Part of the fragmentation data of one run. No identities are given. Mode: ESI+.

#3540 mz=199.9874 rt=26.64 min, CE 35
158.8575 100%

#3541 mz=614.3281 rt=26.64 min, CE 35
513.4811 40%
540.1314 55%
554.6440 24%
568.2263 100%
570.7145 28%
583.0541 26%
595.8734 54%
596.7176 35%
597.4816 27%
598.1795 46%

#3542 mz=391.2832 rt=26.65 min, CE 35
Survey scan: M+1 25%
149.0113 100%
150.0566 46%
167.0388 14%
168.0618 15%
279.1470 11%
279.9661 27%
333.1147 11%
351.2238 17%
373.9393 12%
374.9763 9%

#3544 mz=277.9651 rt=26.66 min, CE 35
178.1796 4%
199.9107 4%
204.1450 3%
234.0941 5%
235.1371 100%
237.0734 34%
260.0232 8%

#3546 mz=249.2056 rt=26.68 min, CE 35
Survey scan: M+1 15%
101.1049 4%
114.9981 35%
116.9500 15%
173.1447 100%
174.8623 7%
192.9488 7%
207.8749 8%
230.9898 19%

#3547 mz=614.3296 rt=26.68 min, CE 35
271.2925 30%
279.9348 11%
510.0801 29%
541.9017 19%
560.6277 30%
574.1068 24%
576.1965 48%
577.8649 77%
589.8853 35%
595.9818 100%

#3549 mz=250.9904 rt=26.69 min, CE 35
116.9370 12%
136.1764 12%
174.9964 26%
181.1466 6%
208.9534 71%
209.9583 77%
226.9635 29%
227.8768 20%
233.0343 100%
234.9193 25%

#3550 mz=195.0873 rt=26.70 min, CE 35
89.0772 6%
138.0494 100%
150.9955 5%
163.0291 3%
176.8935 24%

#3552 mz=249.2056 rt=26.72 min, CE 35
101.0180 5%
114.9433 30%
117.0004 13%
173.0058 100%
174.9680 8%
193.0632 5%
203.1101 4%
208.0978 5%
208.9146 3%
231.0381 19%

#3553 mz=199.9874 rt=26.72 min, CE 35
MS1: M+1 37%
158.9599 100%

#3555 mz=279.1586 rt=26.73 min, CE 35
148.9544 38%
167.0324 26%
204.7725 100%
206.8575 3%
237.7834 67%
255.8122 3%
260.9566 18%

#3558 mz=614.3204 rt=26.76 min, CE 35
232.8953 30%
567.9367 45%
569.2240 26%
571.9930 11%
572.7133 16%
578.7470 16%
595.7060 19%
596.4749 100%
597.4822 54%
604.8887 34%

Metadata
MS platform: LTQ-FT (Thermo Fisher Scientific)
Sample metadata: blank or medium control
Dataset: LC-MS analysis of parsley
